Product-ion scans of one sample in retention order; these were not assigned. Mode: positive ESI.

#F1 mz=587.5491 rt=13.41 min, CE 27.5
587.4524=1 587.4722=1 587.5494=100
587.6473=1

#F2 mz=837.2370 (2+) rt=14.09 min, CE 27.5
167.0557=40 169.0524=15 209.1027=15
225.0433=21 239.0952=60 240.0951=36
241.0916=47 285.0104=18 287.0066=20
299.0620=55 300.0622=46 301.0587=74
302.0591=37 355.0703=42 356.0709=57
357.0674=100 358.0678=73 359.0294=15
359.0648=32 360.0293=16 360.0647=17
361.0257=29 362.0262=22 416.1288=15
417.0342=16 417.1256=28 418.0355=17
418.1257=19

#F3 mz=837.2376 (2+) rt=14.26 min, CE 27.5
167.0557=33 225.0430=21 227.0392=18
239.0951=59 240.0950=45 241.0916=60
287.0063=20 299.0621=60 300.0621=44
301.0585=74 302.0588=33 303.0548=18
355.0702=45 356.0707=60 357.0674=100
358.0679=72 359.0639=36 360.0652=17
361.0255=38 362.0261=18 416.1295=18
417.0357=17 417.1262=24 418.1258=24
537.4865=16 549.4879=21 563.4677=31
577.5198=22

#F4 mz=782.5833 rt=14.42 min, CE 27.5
83.0498=8 95.0860=3 96.9652=4
260.9927=100 279.0033=6 302.0199=3
321.0502=49

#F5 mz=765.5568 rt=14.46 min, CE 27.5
83.0498=18 96.9638=4 260.9927=100
279.0033=5 321.0503=55

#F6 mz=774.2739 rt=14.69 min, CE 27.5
73.0474=5 91.0580=21 133.1046=6
149.0451=8 167.0557=41 168.0541=4
169.0525=6 209.1026=18 221.0845=13
225.0432=57 226.0426=12 227.0227=5
227.0396=16 239.0952=100 240.0954=21
241.0915=24 281.1422=15 283.1385=4
285.1006=12 295.1035=10 297.0999=5
299.0620=33 300.0623=13 301.0586=16
313.1140=4 341.1089=4 369.1224=5
371.1201=4

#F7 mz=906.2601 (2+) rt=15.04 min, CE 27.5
149.0451=9 167.0556=24 209.1026=9
221.0845=11 225.0431=33 239.0952=62
281.0508=5 281.1421=10 285.0099=21
285.1006=5 295.1034=4 299.0620=63
341.0169=7 341.1088=8 344.9766=6
345.0675=7 355.0702=81 359.0287=100
359.1188=5 373.0807=7 401.0759=6
415.0371=13 415.1279=19 418.9956=11
419.0865=23 429.0891=40 489.1468=7
606.5544=4

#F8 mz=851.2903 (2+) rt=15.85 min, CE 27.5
121.1016=6 123.1173=7 167.0557=11
169.0524=6 209.1028=6 221.0849=6
225.0431=21 226.0426=11 227.0394=16
239.0952=40 239.2372=9 240.0954=19
241.0917=29 242.0928=7 265.2527=9
281.1421=7 295.1038=6 299.0619=11
300.0623=8 301.0586=13 549.4890=11
550.4915=12 551.5039=57 552.5073=33
563.5053=5 576.5076=7 577.5197=100
578.5233=70

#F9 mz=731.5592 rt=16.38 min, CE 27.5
53.9673=31 55.9941=25 56.0561=28
57.0707=80 60.9490=31 69.0455=81
69.0706=42 85.1019=34 96.9638=100
97.1016=40 123.1169=30 172.0882=43
184.0739=38 241.2498=31 275.8326=30
284.9977=32 359.0000=31 372.1747=32
403.3309=31 492.5018=33 511.3606=34
513.1084=34 616.6465=37 639.9230=32

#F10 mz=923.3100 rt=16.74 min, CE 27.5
73.0473=11 91.0579=23 133.1046=7
149.0450=9 167.0556=45 168.0542=7
169.0523=7 209.1025=20 221.0843=13
225.0431=64 226.0427=21 227.0230=5
227.0395=18 239.0951=100 240.0951=36
241.0914=28 281.1421=14 282.1428=6
285.1006=14 295.1033=9 296.1040=5
299.0619=35 300.0622=21 301.0587=18
321.2408=6 341.1089=5 640.4995=9
641.5100=12

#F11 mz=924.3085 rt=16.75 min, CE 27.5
73.0474=9 91.0579=25 133.1047=7
149.0451=9 167.0556=45 168.0544=9
169.0524=12 209.1024=20 221.0842=14
223.0807=8 225.0430=67 226.0426=20
227.0394=32 239.0951=100 240.0952=37
241.0913=46 242.0919=8 281.1421=15
283.1386=7 285.1005=12 295.1032=9
297.0996=7 299.0619=36 300.0621=18
301.0585=28 302.0591=6 641.5105=15
642.5135=12

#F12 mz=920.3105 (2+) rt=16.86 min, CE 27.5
135.1170=6 149.0450=10 167.0556=26
209.1026=11 221.0844=18 225.0431=60
227.0224=6 239.0951=100 265.2530=6
281.1421=16 285.1007=11 295.1034=23
299.0620=45 313.1138=8 317.2089=16
319.2245=16 341.1088=7 355.0699=7
369.1221=15 601.5192=22 602.5230=45
603.5319=18 604.5386=24 637.4805=27
638.4838=15 639.4963=10 640.4998=7
884.7787=5

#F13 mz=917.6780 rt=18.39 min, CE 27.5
81.0705=5 90.0919=8 95.0860=5
109.1016=3 121.1015=3 547.4727=8
567.4388=5 569.4547=11 573.4883=9
595.4702=14 623.5016=3 849.6946=100

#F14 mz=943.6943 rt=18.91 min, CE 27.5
81.0706=3 90.0919=10 95.0861=4
573.4880=5 575.5042=6 595.4703=9
597.4868=15 619.4700=11 875.7104=100

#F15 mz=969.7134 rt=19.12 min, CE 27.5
90.0919=10 575.5039=7 597.4866=12
619.4702=11 647.5012=7 901.7263=100

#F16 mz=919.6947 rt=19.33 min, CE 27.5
90.0919=13 95.0860=3 547.4728=11
569.4546=14 575.5040=10 597.4860=15
851.7106=100

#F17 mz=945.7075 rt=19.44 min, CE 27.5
81.0705=3 90.0919=21 95.0861=3
573.4880=7 575.5035=7 595.4703=11
597.4861=11 601.5189=7 623.5014=11
877.7260=100

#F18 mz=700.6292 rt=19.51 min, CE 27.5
55.0187=26 71.0862=3 73.0291=24
89.0061=23 96.9640=10 107.0166=6
115.0216=30 115.0757=3 131.0528=4
143.0163=100 161.0268=9 203.0737=15

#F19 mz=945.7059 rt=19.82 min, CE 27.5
90.0919=13 573.4886=3 575.5041=6
595.4705=6 597.4859=9 599.5029=10
621.4858=12 877.7262=100

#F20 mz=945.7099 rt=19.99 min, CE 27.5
90.0919=9 573.4883=3 575.5045=3
577.5201=4 595.4702=7 597.4860=6
599.5030=9 621.4859=10 877.7264=100

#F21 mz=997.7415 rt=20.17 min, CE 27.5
90.0919=8 339.2895=4 603.5349=6
625.5178=14 647.5012=19 673.5169=3
929.7573=100

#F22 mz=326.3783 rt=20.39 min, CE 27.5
96.9643=4 98.9846=1 186.2216=1
326.3784=100

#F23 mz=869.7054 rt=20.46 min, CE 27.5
67.0550=77 69.0706=48 71.0863=57
81.0706=94 82.1061=27 83.0863=79
95.0860=100 96.9652=63 97.1017=36
99.0810=28 107.0860=33 109.1016=82
135.1170=44 161.1332=31 203.1456=29
205.9495=30 261.2219=80 263.7214=30
456.8217=31 574.9308=37 621.5966=34
655.4824=33 680.4601=36 707.4836=34
752.2296=31 758.3070=47

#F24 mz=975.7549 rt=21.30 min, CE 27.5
90.0919=15 100.8640=4 603.5355=20
625.5173=29 907.7735=100

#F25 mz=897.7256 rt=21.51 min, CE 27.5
62.9515=27 67.0549=59 71.0863=33
74.0121=30 81.0705=75 85.1018=31
94.9293=38 95.0860=93 96.9651=79
97.1016=53 107.0858=37 109.1015=100
208.8282=28 277.0068=35 418.1651=31
422.6604=32 599.2893=33 605.1615=33
647.7414=40 837.7839=40

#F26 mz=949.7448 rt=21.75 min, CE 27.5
81.0705=4 90.0919=45 91.0951=4
95.0860=3 97.9734=4 116.0710=4
577.5194=13 599.5015=14 603.5353=8
625.5174=11 881.7571=100

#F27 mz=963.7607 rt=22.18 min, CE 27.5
90.0919=9 95.0861=4 591.5355=10
603.5356=4 613.5173=14 625.5173=7
895.7734=100

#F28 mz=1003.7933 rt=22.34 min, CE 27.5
90.0914=8 103.9781=6 603.5354=6
625.5173=12 631.5666=10 653.5486=17
935.8052=100

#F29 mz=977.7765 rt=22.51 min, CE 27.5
90.0914=9 101.0874=6 577.5197=6
599.5016=8 605.5508=8 625.5168=4
627.5327=11 631.5662=5 653.5483=7
909.7890=100

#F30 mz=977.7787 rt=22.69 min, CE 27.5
90.0919=13 101.0880=4 603.5351=7
605.5508=12 625.5169=11 627.5327=16
909.7891=100

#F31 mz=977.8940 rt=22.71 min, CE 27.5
90.0919=13 101.0880=4 603.5352=7
605.5509=12 625.5170=12 627.5328=17
909.7892=100

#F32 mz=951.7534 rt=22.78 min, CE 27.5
90.0919=11 90.9772=3 577.5197=8
579.5353=6 599.5015=10 601.5172=7
605.5510=8 627.5329=10 883.7734=100

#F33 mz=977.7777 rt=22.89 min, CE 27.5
90.0919=9 101.0880=4 603.5349=6
605.5510=11 625.5170=11 627.5327=14
909.7889=100

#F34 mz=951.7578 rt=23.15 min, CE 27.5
90.0919=12 90.9772=3 95.0861=4
577.5193=7 579.5355=7 599.5013=11
601.5173=7 605.5510=8 627.5328=10
883.7730=100

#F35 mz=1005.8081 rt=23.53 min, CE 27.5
90.0919=15 605.5511=5 627.5330=8
631.5663=5 633.5823=6 653.5486=8
655.5641=8 937.8207=100

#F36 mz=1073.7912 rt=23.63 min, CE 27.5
603.5350=6 625.5178=8 633.5820=9
653.5494=3 655.5635=14 937.8202=100

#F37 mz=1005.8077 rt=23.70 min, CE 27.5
90.0919=14 603.5354=5 625.5173=8
633.5822=10 655.5640=13 937.8203=100

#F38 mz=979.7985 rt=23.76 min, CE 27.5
90.0907=8 90.0938=4 599.5015=3
605.5510=10 607.5665=5 627.5327=14
629.5489=5 655.5637=4 911.8050=100

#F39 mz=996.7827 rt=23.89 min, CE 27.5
80.9485=6 95.0861=5 96.9639=3
107.9672=20 605.5510=11 607.5669=5
627.5332=15 629.5482=6 911.8046=100
938.8218=4

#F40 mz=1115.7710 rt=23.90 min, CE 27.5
90.9772=100 158.9643=88 226.9517=26
911.8044=5

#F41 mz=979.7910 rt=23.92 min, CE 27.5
90.0919=14 605.5510=13 607.5665=5
627.5330=17 629.5485=6 911.8051=100

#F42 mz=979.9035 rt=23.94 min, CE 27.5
90.0919=14 605.5509=12 607.5665=5
627.5329=18 629.5486=7 911.8049=100

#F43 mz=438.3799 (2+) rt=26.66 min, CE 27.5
66.3295=4 66.3317=9 71.0863=5
80.9485=37 85.1018=6 89.0603=73
90.9772=27 96.9634=6 98.9193=5
107.0706=6 107.9672=22 133.0862=100
149.1175=12 151.0964=10 158.9643=22
177.1124=21 195.1233=9 216.9228=34
226.9519=8 227.2008=3 234.8938=3
239.1490=74 243.9418=10

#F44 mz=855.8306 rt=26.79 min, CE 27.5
98.9846=100 159.0418=29 577.5193=4
599.5009=4

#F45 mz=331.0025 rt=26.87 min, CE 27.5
80.9486=5 98.9847=100 159.0419=33
174.9923=6 176.9893=8

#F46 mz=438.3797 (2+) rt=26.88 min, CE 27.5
65.6462=28 71.0863=4 80.9485=43
85.1018=4 89.0603=85 90.9772=23
96.9652=9 107.0707=5 107.9673=25
133.0862=100 148.9358=3 149.1173=14
151.0968=9 158.9643=21 175.9544=4
177.1124=21 183.1747=4 195.1229=9
216.9231=23 226.9517=9 227.2005=4
233.9137=3 239.1492=83 243.9419=5

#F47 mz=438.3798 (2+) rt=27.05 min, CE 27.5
62.9825=4 66.3320=13 71.0863=7
80.9485=36 85.1017=4 89.0603=92
90.9772=27 96.9630=5 107.0706=7
107.9672=21 133.0861=100 149.1175=19
151.0967=11 158.9644=16 175.9542=3
177.1124=23 195.1229=9 216.9230=25
226.9516=5 227.2011=5 239.1491=83
243.9416=7

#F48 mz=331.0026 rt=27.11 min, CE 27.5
80.9485=5 98.9847=100 159.0419=28
174.9924=4 176.9894=11

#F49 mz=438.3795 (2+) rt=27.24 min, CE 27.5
62.9825=3 65.6186=25 71.0862=6
80.9485=40 85.1019=3 87.0446=3
89.0603=94 90.9772=26 96.9639=13
107.0708=5 107.9672=25 121.1225=3
133.0862=100 149.1174=11 151.0965=12
158.9641=21 175.9549=4 177.1124=22
195.1230=11 216.9230=33 226.9518=9
227.2009=4 239.1491=85 243.9419=4

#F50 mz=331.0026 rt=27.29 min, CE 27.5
80.9485=5 98.9847=100 159.0418=30
174.9924=4 176.9893=10

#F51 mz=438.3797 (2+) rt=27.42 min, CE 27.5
65.6190=20 65.6209=5 71.0863=6
80.9485=35 85.1017=4 89.0603=79
90.9772=29 96.9646=10 98.9193=3
107.0708=6 107.9673=20 121.1225=4
133.0862=100 135.0033=3 149.1176=12
151.0967=12 158.9643=20 177.1123=17
195.1230=8 216.9229=28 226.9516=8
227.2011=5 239.1491=82 243.9421=5

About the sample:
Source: Homo sapiens
Mass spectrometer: Thermo Q Exactive Orbitrap
Material: adipose tissue
Clinical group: healthy
Extract: hexane phase (neutral lipids)
Sample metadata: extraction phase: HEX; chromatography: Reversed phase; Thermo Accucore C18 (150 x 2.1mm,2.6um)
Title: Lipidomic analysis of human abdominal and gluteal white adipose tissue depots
